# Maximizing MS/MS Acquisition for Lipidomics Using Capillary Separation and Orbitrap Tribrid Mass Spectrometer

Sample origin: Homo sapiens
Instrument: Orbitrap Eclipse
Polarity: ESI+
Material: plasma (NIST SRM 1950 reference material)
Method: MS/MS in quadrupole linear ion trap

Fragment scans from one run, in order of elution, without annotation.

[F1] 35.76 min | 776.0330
    356.791[219]
    384.766[490]
    426.810[639]
    441.755[234]
    468.852[628]
    483.801[313]
    510.921[999]
    514.831[480]
    542.873[670]
    552.947[209]
    579.009[483]
    591.893[206]
    606.019[494]
    715.977[634]

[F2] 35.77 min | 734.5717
    86.062[52]
    184.037[999]
    185.143[184]

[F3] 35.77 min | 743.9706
    184.063[999]
    413.804[171]
    428.843[140]
    455.791[566]
    470.766[268]
    496.900[164]
    497.804[450]
    511.850[262]
    512.829[473]
    526.919[221]
    539.974[981]
    579.758[169]
    621.951[612]
    702.901[155]

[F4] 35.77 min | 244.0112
    54.948[999]
    72.988[306]
    111.961[51]
    114.006[40]
    132.023[32]
    157.946[32]
    159.959[148]
    162.007[35]
    170.042[50]
    180.148[35]
    187.891[38]
    215.851[62]
    216.173[46]
    226.253[93]

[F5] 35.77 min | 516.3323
    85.041[42]
    88.006[42]
    102.117[999]
    118.985[238]
    135.027[79]
    155.034[43]
    235.082[35]
    327.253[173]
    355.360[382]
    404.236[38]
    446.126[36]
    472.325[47]
    479.694[44]
    498.310[46]

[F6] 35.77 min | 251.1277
    56.944[180]
    58.946[999]
    95.029[149]
    98.928[293]
    109.087[41]
    117.059[40]
    120.049[56]
    134.964[45]
    148.973[208]
    152.950[65]
    163.029[46]
    195.063[43]
    228.852[35]
    233.034[153]

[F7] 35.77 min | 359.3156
    54.970[86]
    57.032[115]
    71.047[98]
    81.055[45]
    83.108[41]
    95.032[87]
    99.005[999]
    99.959[500]
    108.988[40]
    225.070[49]
    226.168[65]
    269.219[35]
    270.061[235]
    341.265[81]

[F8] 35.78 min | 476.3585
    72.950[118]
    149.012[545]
    167.027[397]
    221.101[711]
    225.048[906]
    227.043[138]
    238.982[999]
    280.949[101]
    295.115[815]
    299.013[872]
    313.036[186]
    355.114[114]
    369.125[788]
    381.269[293]

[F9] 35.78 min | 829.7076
    86.092[86]
    146.989[117]
    150.997[84]
    184.057[999]
    285.247[205]
    299.021[85]
    301.115[94]
    551.551[94]
    563.335[99]
    564.464[114]
    566.483[157]
    625.577[126]
    647.476[783]
    771.608[207]

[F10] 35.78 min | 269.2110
    54.917[270]
    56.972[86]
    68.959[58]
    81.014[62]
    82.972[40]
    95.107[31]
    97.005[34]
    99.122[999]
    106.959[22]
    111.082[21]
    123.077[28]
    195.196[21]
    213.131[30]
    241.153[23]

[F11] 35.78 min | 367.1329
    56.984[79]
    58.953[158]
    87.952[65]
    95.047[102]
    101.103[999]
    116.958[67]
    177.120[39]
    197.095[515]
    197.987[856]
    227.051[107]
    244.060[43]
    280.271[46]
    293.269[42]
    306.166[44]

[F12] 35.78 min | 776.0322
    358.737[247]
    386.681[370]
    427.782[254]
    428.758[311]
    469.850[185]
    471.030[221]
    485.858[207]
    512.943[999]
    516.875[273]
    544.844[269]
    580.964[535]
    593.839[168]
    608.047[327]
    718.139[257]

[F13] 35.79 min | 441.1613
    56.954[66]
    81.010[56]
    99.074[999]
    121.042[47]
    158.950[73]
    265.223[68]
    315.160[56]
    352.166[397]
    356.376[69]
    356.934[108]
    370.916[49]
    381.157[89]
    385.348[47]
    398.808[88]

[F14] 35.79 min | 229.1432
    55.072[201]
    57.029[117]
    68.999[257]
    71.036[65]
    83.087[157]
    88.044[115]
    95.085[135]
    100.071[999]
    108.098[267]
    109.037[69]
    114.101[171]
    115.042[152]
    150.915[109]
    211.067[85]

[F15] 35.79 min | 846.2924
    73.084[74]
    149.095[267]
    167.010[219]
    184.134[263]
    221.046[577]
    225.106[898]
    227.088[116]
    239.085[999]
    280.982[96]
    295.140[425]
    299.039[493]
    312.981[114]
    355.104[172]
    369.138[203]

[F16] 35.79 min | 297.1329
    54.898[237]
    56.909[341]
    69.063[249]
    72.989[136]
    81.029[130]
    83.002[175]
    91.053[217]
    97.066[117]
    111.087[134]
    225.040[315]
    225.977[214]
    227.040[999]
    281.024[210]
    283.106[131]

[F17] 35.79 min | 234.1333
    56.995[90]
    71.062[116]
    83.115[105]
    93.077[93]
    98.954[126]
    101.103[146]
    111.010[313]
    129.030[377]
    147.024[49]
    155.077[759]
    173.027[975]
    198.914[155]
    204.144[50]
    217.094[999]

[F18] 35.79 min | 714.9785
    383.714[684]
    425.796[839]
    440.824[368]
    466.871[191]
    467.710[375]
    468.020[263]
    482.785[351]
    509.907[999]
    513.888[633]
    541.739[181]
    542.080[262]
    577.977[471]
    590.975[399]
    605.002[525]

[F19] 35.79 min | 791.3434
    121.014[20]
    147.068[23]
    183.993[999]
    185.110[30]
    186.213[20]
    264.317[20]
    314.347[216]
    315.344[319]
    651.586[47]
    733.531[50]
    775.326[106]

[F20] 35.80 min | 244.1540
    54.934[999]
    72.993[308]
    81.025[48]
    94.984[44]
    111.996[81]
    141.098[77]
    141.998[45]
    158.005[56]
    159.999[212]
    170.114[60]
    188.087[83]
    198.024[62]
    216.155[96]
    226.010[67]

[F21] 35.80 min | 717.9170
    184.053[999]
    358.714[588]
    400.724[500]
    428.732[693]
    443.815[585]
    470.758[632]
    512.800[865]
    513.182[507]
    516.717[443]
    524.006[432]
    544.888[488]
    565.893[527]
    580.966[675]
    607.994[849]

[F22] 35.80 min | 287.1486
    54.958[305]
    57.009[174]
    69.089[410]
    95.099[150]
    97.107[200]
    99.057[999]
    111.146[464]
    143.134[160]
    149.075[170]
    161.036[206]
    163.004[169]
    227.071[239]
    259.169[140]
    269.236[232]

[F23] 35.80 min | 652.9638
    266.252[134]
    284.281[239]
    302.343[59]
    368.420[145]
    384.800[40]
    426.824[35]
    468.880[53]
    483.868[21]
    510.903[61]
    525.934[39]
    552.969[86]
    585.068[26]
    616.742[57]
    634.723[999]

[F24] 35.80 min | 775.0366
    184.109[162]
    314.367[679]
    315.377[999]
    383.685[81]
    425.776[156]
    440.980[58]
    467.746[130]
    482.777[71]
    509.807[181]
    513.938[123]
    541.829[99]
    577.896[109]
    605.022[102]
    715.094[145]

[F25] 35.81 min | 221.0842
    44.906[35]
    56.965[50]
    73.029[194]
    75.028[50]
    90.969[150]
    93.013[84]
    95.031[33]
    97.090[37]
    107.067[33]
    109.115[41]
    121.141[49]
    148.964[999]
    177.124[72]
    209.002[62]

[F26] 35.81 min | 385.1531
    72.973[210]
    91.030[207]
    149.065[161]
    166.862[200]
    221.037[243]
    223.026[307]
    225.011[615]
    226.077[305]
    227.045[999]
    239.081[228]
    241.137[328]
    297.026[179]
    300.918[261]
    358.856[449]

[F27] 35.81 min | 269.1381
    54.944[418]
    56.968[462]
    69.082[109]
    71.040[331]
    85.032[217]
    95.110[148]
    98.984[999]
    100.074[509]
    111.011[105]
    154.087[113]
    158.026[240]
    197.013[129]
    210.031[138]
    228.101[154]

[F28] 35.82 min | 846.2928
    73.924[142]
    148.905[188]
    167.046[169]
    183.996[999]
    221.070[550]
    225.025[639]
    226.947[188]
    239.030[500]
    240.087[258]
    241.071[183]
    294.981[338]
    297.112[151]
    298.989[500]
    665.456[146]

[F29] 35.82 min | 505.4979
    56.975[405]
    68.941[667]
    71.021[683]
    80.973[477]
    83.049[435]
    95.039[625]
    97.058[999]
    111.101[697]
    125.114[595]
    135.108[705]
    149.195[430]
    191.034[794]
    209.218[718]
    219.221[366]

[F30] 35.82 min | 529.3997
    85.986[57]
    102.088[80]
    103.128[24]
    104.072[730]
    184.052[999]
    346.307[32]
    511.396[245]
    529.403[672]

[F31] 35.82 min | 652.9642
    266.212[81]
    267.295[50]
    284.349[140]
    285.273[102]
    303.351[25]
    368.397[73]
    369.448[77]
    469.859[31]
    511.964[41]
    526.970[28]
    553.735[31]
    554.073[41]
    617.621[63]
    635.717[999]

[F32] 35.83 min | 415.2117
    71.101[31]
    72.984[42]
    73.977[33]
    85.058[43]
    111.111[43]
    119.058[999]
    120.102[666]
    129.053[93]
    135.145[24]
    147.048[27]
    151.986[26]
    202.145[51]
    344.961[47]
    345.984[100]

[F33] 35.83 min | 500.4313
    56.022[30]
    58.956[56]
    70.923[27]
    74.039[999]
    102.089[99]
    139.118[33]
    184.960[29]
    203.162[115]
    204.999[22]
    358.395[21]
    358.807[21]
    398.995[20]
    444.164[38]

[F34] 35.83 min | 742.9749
    184.029[999]
    398.721[181]
    411.748[230]
    426.760[157]
    453.833[435]
    468.729[280]
    482.905[179]
    495.884[505]
    509.932[151]
    510.891[546]
    524.884[203]
    537.930[975]
    619.511[198]
    619.954[674]

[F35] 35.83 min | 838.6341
    85.989[67]
    125.074[31]
    146.992[22]
    184.023[999]
    185.108[145]
    449.373[41]
    465.502[23]
    571.328[27]
    598.394[28]
    655.691[35]
    656.739[100]
    780.561[88]

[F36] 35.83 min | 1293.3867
    224.797[217]
    284.941[639]
    285.294[433]
    298.995[747]
    300.086[394]
    355.017[999]
    355.366[198]
    355.921[459]
    358.924[761]
    359.308[209]
    359.767[226]
    372.081[200]
    430.049[247]
    674.551[182]

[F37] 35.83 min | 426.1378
    71.028[29]
    85.002[40]
    101.010[72]
    228.940[999]
    246.983[55]
    271.028[531]
    289.132[44]
    349.024[179]
    355.135[43]
    355.952[384]
    357.721[28]
    383.706[120]
    384.283[29]
    409.309[35]

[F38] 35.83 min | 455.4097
    70.958[215]
    95.000[138]
    133.031[100]
    148.967[260]
    167.029[243]
    213.011[88]
    231.104[999]
    284.921[102]
    355.782[91]
    357.094[95]
    357.396[121]
    357.711[104]
    385.868[130]
    437.391[451]

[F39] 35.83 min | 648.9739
    265.155[125]
    353.684[150]
    381.826[423]
    399.795[185]
    423.728[352]
    439.759[124]
    440.940[116]
    465.778[387]
    466.085[200]
    480.835[182]
    508.019[504]
    522.917[502]
    549.992[999]
    581.820[195]

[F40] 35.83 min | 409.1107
    81.007[63]
    96.887[54]
    111.101[70]
    151.097[69]
    229.008[999]
    230.933[71]
    270.977[794]
    332.848[54]
    349.063[102]
    354.725[88]
    356.321[53]
    380.859[61]
    391.387[102]
    409.109[463]

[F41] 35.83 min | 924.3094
    149.070[386]
    221.091[588]
    225.084[825]
    226.015[509]
    227.029[347]
    238.988[999]
    239.999[274]
    241.085[841]
    296.077[461]
    298.924[317]
    300.048[277]
    301.062[539]
    355.159[324]
    370.866[484]

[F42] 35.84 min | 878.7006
    146.965[143]
    184.064[999]
    185.191[53]
    305.973[166]
    479.012[30]
    503.463[29]
    505.330[30]
    519.314[30]
    603.730[36]
    675.616[201]
    676.830[28]
    697.711[123]
    781.338[28]
    821.785[398]

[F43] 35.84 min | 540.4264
    80.923[58]
    95.034[66]
    123.048[127]
    133.050[74]
    234.280[49]
    245.110[49]
    283.088[137]
    299.302[54]
    301.101[103]
    312.045[50]
    340.305[871]
    487.442[74]
    506.980[69]
    540.427[999]

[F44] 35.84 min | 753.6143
    85.968[31]
    184.140[999]
    185.051[314]
    186.020[104]
    570.606[72]

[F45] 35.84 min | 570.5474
    66.897[300]
    69.051[466]
    71.037[547]
    81.020[899]
    83.073[564]
    85.037[610]
    95.123[999]
    97.071[426]
    109.061[589]
    121.118[357]
    123.101[338]
    135.169[329]
    225.186[672]
    272.329[461]

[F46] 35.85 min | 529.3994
    56.964[47]
    86.079[61]
    102.063[91]
    103.112[155]
    104.140[935]
    105.110[321]
    109.139[102]
    127.003[81]
    184.007[999]
    185.107[317]
    313.319[46]
    369.328[215]
    512.233[128]
    513.362[141]

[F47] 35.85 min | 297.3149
    54.893[375]
    56.988[484]
    69.048[212]
    70.979[190]
    73.087[187]
    81.064[278]
    83.026[213]
    90.944[267]
    97.112[214]
    133.105[204]
    225.082[360]
    226.030[207]
    227.014[999]
    281.016[188]

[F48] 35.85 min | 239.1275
    44.972[425]
    56.978[416]
    58.936[198]
    70.985[173]
    73.092[334]
    83.052[152]
    89.030[386]
    91.029[509]
    95.027[175]
    105.052[359]
    109.057[178]
    123.017[275]
    133.032[202]
    221.086[999]

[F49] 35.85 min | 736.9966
    228.954[335]
    439.518[504]
    463.315[474]
    468.796[510]
    483.882[421]
    510.718[388]
    511.100[513]
    525.872[356]
    549.472[414]
    550.360[352]
    552.900[999]
    620.004[953]
    658.675[445]
    659.076[781]

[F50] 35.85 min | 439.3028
    56.924[77]
    66.996[23]
    71.016[51]
    83.014[27]
    95.020[49]
    96.997[28]
    102.115[81]
    133.026[30]
    239.094[28]
    261.046[24]
    327.058[988]
    379.296[152]
    383.173[999]
    421.652[35]

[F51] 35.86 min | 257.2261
    57.019[999]
    69.022[338]
    70.969[405]
    85.066[307]
    95.082[352]
    107.138[251]
    108.060[308]
    109.096[357]
    121.108[250]
    183.092[366]
    187.110[274]
    200.999[495]
    211.045[249]
    239.042[351]

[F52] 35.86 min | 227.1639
    54.913[999]
    57.015[54]
    69.064[70]
    73.030[182]
    81.067[34]
    83.048[534]
    95.031[54]
    96.991[44]
    107.043[45]
    109.134[53]
    111.033[34]
    121.136[54]
    123.139[40]
    209.087[69]

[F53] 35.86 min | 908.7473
    86.077[126]
    104.073[48]
    184.012[999]
    305.954[177]
    597.526[50]
    607.438[32]
    640.846[23]
    667.514[23]
    764.647[20]
    823.574[43]
    862.645[25]

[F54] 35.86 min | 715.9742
    356.694[281]
    384.735[516]
    385.071[178]
    426.741[898]
    441.682[329]
    468.846[743]
    483.794[474]
    510.836[999]
    514.728[319]
    542.849[388]
    564.783[170]
    578.888[488]
    591.859[140]
    606.062[550]

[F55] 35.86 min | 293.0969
    57.002[106]
    58.992[45]
    68.982[49]
    95.091[61]
    101.050[547]
    107.121[43]
    109.135[69]
    123.079[999]
    135.120[49]
    137.161[46]
    148.979[216]
    193.112[47]
    197.118[182]
    275.175[62]

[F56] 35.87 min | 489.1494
    72.924[94]
    104.951[999]
    119.003[163]
    123.024[597]
    137.125[96]
    166.946[82]
    321.232[114]
    327.369[106]
    340.856[83]
    359.949[82]
    377.179[302]
    401.169[163]
    411.147[856]
    418.935[491]

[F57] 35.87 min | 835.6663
    86.048[99]
    146.951[56]
    184.056[999]
    184.994[142]
    652.658[485]
    776.614[316]

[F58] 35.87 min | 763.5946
    86.035[41]
    100.128[24]
    184.067[999]
    185.090[273]
    186.087[167]
    187.054[31]
    286.235[95]
    576.560[23]
    746.265[22]

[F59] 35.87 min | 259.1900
    54.911[266]
    68.975[330]
    95.063[400]
    99.063[299]
    101.112[435]
    111.103[720]
    120.990[375]
    122.937[999]
    129.025[540]
    146.974[372]
    161.158[381]
    175.025[633]
    185.209[253]
    241.132[582]

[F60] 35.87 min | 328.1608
    56.971[92]
    69.010[60]
    71.007[45]
    91.009[123]
    94.959[63]
    99.044[165]
    221.021[842]
    224.974[351]
    227.030[49]
    233.105[43]
    233.891[90]
    238.094[43]
    239.071[999]
    268.208[71]

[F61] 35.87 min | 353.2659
    56.946[999]
    68.961[319]
    71.016[475]
    83.051[503]
    85.074[410]
    96.979[483]
    99.068[746]
    99.912[363]
    109.139[287]
    111.094[250]
    123.082[498]
    149.006[298]
    297.326[409]
    335.264[603]

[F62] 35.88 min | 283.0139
    54.965[101]
    88.116[371]
    142.028[999]

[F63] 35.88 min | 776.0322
    386.402[402]
    386.933[316]
    387.735[318]
    428.845[405]
    429.722[549]
    470.829[535]
    512.829[999]
    513.916[898]
    529.740[329]
    545.984[637]
    581.815[510]
    609.076[415]
    718.755[340]
    719.080[579]

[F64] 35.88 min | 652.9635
    268.294[78]
    285.303[165]
    369.381[72]
    370.224[128]
    471.887[155]
    486.278[85]
    513.815[263]
    528.723[99]
    532.083[222]
    553.955[87]
    555.967[246]
    556.310[165]
    635.801[79]
    637.665[999]

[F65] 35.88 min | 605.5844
    66.996[47]
    71.010[61]
    81.117[94]
    83.026[50]
    97.076[65]
    109.070[71]
    121.070[46]
    123.151[46]
    264.327[195]
    265.206[195]
    272.278[50]
    299.194[914]
    346.380[999]
    570.632[747]

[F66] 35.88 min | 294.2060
    57.020[251]
    101.054[81]
    101.989[56]
    123.030[138]
    124.008[73]
    149.022[49]
    156.970[68]
    161.106[457]
    165.067[122]
    171.181[54]
    175.102[95]
    203.057[373]
    221.089[999]
    252.098[54]

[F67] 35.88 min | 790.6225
    86.072[37]
    184.081[999]
    185.081[213]
    186.052[99]
    607.584[20]
    731.456[44]

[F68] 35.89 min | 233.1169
    56.945[999]
    58.918[273]
    69.011[216]
    105.080[271]
    107.006[327]
    121.106[198]
    131.152[252]
    135.020[197]
    149.103[217]
    159.021[295]
    177.100[517]
    177.931[318]
    191.041[289]
    215.122[377]

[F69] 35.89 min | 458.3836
    70.916[105]
    74.045[93]
    120.985[96]
    127.055[999]
    152.992[284]
    165.105[93]
    181.027[546]
    185.025[171]
    198.979[430]
    202.952[142]
    308.228[642]
    315.224[114]
    358.702[81]
    440.293[84]

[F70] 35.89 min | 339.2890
    54.979[302]
    57.032[999]
    69.032[679]
    81.075[437]
    83.098[858]
    84.072[324]
    95.097[642]
    97.049[666]
    111.048[526]
    121.079[310]
    135.031[335]
    283.213[462]
    304.283[456]
    322.344[542]

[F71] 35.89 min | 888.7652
    81.017[272]
    86.100[116]
    95.109[352]
    184.065[238]
    491.555[175]
    575.643[126]
    589.245[489]
    589.588[486]
    591.557[999]
    601.453[937]
    601.807[253]
    628.556[118]
    661.491[140]
    870.666[139]

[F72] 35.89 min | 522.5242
    68.965[55]
    71.061[62]
    81.083[45]
    83.031[79]
    85.977[65]
    95.110[50]
    104.110[699]
    123.135[47]
    184.082[999]
    191.076[58]
    209.081[51]
    396.655[60]
    504.281[85]
    522.520[907]

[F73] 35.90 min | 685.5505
    95.020[63]
    97.062[76]
    149.110[52]
    202.105[51]
    225.138[73]
    272.248[80]
    356.064[85]
    359.024[206]
    360.003[86]
    384.321[170]
    411.348[62]
    429.039[58]
    570.631[999]
    667.665[65]

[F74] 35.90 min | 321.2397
    54.961[299]
    67.035[233]
    69.035[434]
    81.045[535]
    83.064[566]
    85.037[192]
    98.995[999]
    109.113[312]
    111.089[619]
    121.075[528]
    123.058[299]
    135.056[316]
    149.024[235]
    303.245[453]

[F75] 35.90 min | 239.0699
    56.996[535]
    72.977[373]
    80.949[248]
    89.121[625]
    91.032[902]
    94.976[386]
    105.059[681]
    109.144[248]
    119.036[205]
    123.059[279]
    133.083[268]
    137.026[284]
    162.976[268]
    221.050[999]

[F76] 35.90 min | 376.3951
    56.928[440]
    81.028[999]
    94.994[765]
    99.027[592]
    102.073[636]
    105.048[417]
    110.855[333]
    135.076[755]
    147.057[722]
    149.102[524]
    161.179[987]
    243.145[384]
    334.173[350]
    341.083[913]

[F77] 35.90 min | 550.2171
    221.011[95]
    222.016[91]
    223.021[59]
    226.976[53]
    239.135[64]
    240.103[92]
    240.883[68]
    301.012[53]
    356.735[294]
    383.714[48]
    384.820[999]
    426.782[712]
    468.861[350]
    511.016[93]

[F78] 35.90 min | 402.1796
    98.975[999]
    100.079[405]
    166.967[121]
    171.042[150]
    221.019[125]
    222.046[217]
    225.086[323]
    226.075[512]
    239.042[234]
    239.941[264]
    295.111[129]
    296.073[412]
    300.073[162]
    314.087[122]

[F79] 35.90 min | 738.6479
    124.957[23]
    184.107[999]
    185.051[135]
    507.970[24]
    627.392[45]
    683.415[23]

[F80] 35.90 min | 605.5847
    86.082[114]
    95.092[141]
    225.141[111]
    265.244[279]
    266.333[200]
    299.271[536]
    300.342[507]
    346.165[125]
    347.271[682]
    347.721[128]
    416.920[99]
    571.569[999]
    572.090[180]
    588.566[93]

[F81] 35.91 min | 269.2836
    55.010[308]
    56.953[64]
    69.084[61]
    71.003[23]
    81.048[34]
    95.071[27]
    97.071[30]
    99.013[999]
    125.139[24]
    195.101[21]

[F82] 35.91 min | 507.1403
    104.036[240]
    123.018[858]
    123.949[243]
    353.416[230]
    353.832[251]
    381.796[999]
    382.271[94]
    395.798[180]
    411.356[99]
    412.001[282]
    423.947[209]
    465.870[193]
    480.010[107]
    490.372[139]

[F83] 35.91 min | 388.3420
    56.944[148]
    71.010[214]
    73.026[65]
    83.046[68]
    91.065[98]
    101.091[168]
    111.019[602]
    123.031[58]
    129.104[999]
    146.973[463]
    227.035[75]
    284.907[98]
    355.074[129]
    388.341[164]

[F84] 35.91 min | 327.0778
    56.980[93]
    72.970[56]
    91.080[63]
    98.950[245]
    111.144[65]
    153.030[81]
    153.999[98]
    161.054[47]
    221.067[787]
    224.982[287]
    234.070[101]
    239.070[999]
    243.976[51]
    269.170[43]

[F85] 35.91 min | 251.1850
    56.973[504]
    59.033[999]
    59.981[456]
    99.034[133]
    101.108[239]
    148.962[268]
    150.008[210]
    191.041[211]
    192.989[145]
    196.128[631]
    224.045[245]
    234.152[600]
    234.762[156]
    235.171[866]

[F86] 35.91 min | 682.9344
    73.027[516]
    225.068[400]
    239.041[302]
    239.995[292]
    355.083[823]
    355.978[564]
    358.937[759]
    359.949[999]
    383.164[456]
    383.473[314]
    411.300[446]
    430.105[844]
    518.817[351]
    553.100[349]

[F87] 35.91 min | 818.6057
    86.086[120]
    146.873[64]
    184.030[999]
    185.031[96]
    186.145[73]
    355.227[35]
    532.650[32]
    538.581[27]
    613.603[35]
    635.323[38]
    635.756[119]
    672.661[44]
    759.556[163]
    759.874[74]

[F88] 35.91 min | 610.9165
    149.032[178]
    222.233[177]
    238.934[366]
    239.873[165]
    285.024[178]
    286.075[152]
    298.953[168]
    300.095[147]
    355.034[633]
    356.084[999]
    420.125[147]
    468.672[210]
    510.909[219]
    542.788[162]

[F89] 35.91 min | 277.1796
    56.909[606]
    57.954[236]
    59.963[392]
    81.030[257]
    97.121[212]
    122.878[151]
    137.098[159]
    149.148[398]
    158.168[199]
    160.039[355]
    161.964[155]
    219.012[401]
    222.132[999]
    236.226[874]

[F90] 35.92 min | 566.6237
    71.038[415]
    84.906[267]
    97.109[483]
    122.963[319]
    124.970[255]
    282.117[414]
    300.239[269]
    310.269[999]
    311.345[510]
    328.306[370]
    440.860[736]
    496.599[290]
    524.756[530]
    539.263[298]

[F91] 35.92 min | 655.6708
    284.029[90]
    444.899[141]
    471.730[128]
    472.044[168]
    478.583[83]
    486.837[96]
    492.832[83]
    504.756[185]
    513.832[234]
    528.735[84]
    531.710[90]
    555.828[134]
    556.183[286]
    637.756[999]
